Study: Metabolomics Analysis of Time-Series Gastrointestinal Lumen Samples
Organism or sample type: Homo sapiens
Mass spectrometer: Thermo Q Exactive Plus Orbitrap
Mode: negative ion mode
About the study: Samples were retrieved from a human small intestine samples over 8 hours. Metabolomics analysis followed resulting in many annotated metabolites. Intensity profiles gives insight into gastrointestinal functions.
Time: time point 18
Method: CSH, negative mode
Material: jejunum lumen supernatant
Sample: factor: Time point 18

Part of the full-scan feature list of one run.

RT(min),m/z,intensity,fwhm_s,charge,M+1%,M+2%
12.79,328.9835,1.4e5,8,-,-,-
12.80,198.8960,1.9e5,7,-,-,-
12.80,212.0517,1.9e5,6,-,-,-
12.80,212.0995,1.8e5,4,-,-,-
12.81,114.9347,2.6e5,5,-,-,-
12.81,220.9910,1.5e5,4,-,-,-
12.81,264.0158,1.4e5,7,-,-,-
12.81,137.0259,1.3e5,2,-,-,-
12.82,196.9005,1.7e5,9,-,-,-
12.82,243.9524,1.1e5,6,-,-,-
12.83,116.9270,5.4e5,21,-,-,-
12.83,218.9949,2.5e5,13,-,-,-
12.85,212.9263,3.2e5,3,-,-,-
12.85,211.2257,2.7e5,3,-,-,-
12.85,158.9917,1.1e5,7,-,-,-
12.87,135.0343,2.1e5,9,-,-,-
12.89,212.1266,5.2e5,4,-,-,-
12.89,195.9049,8.5e4,2,-,-,-
12.89,440.9478,1.2e5,8,-,-,-
12.91,114.9347,1.8e5,6,-,-,-
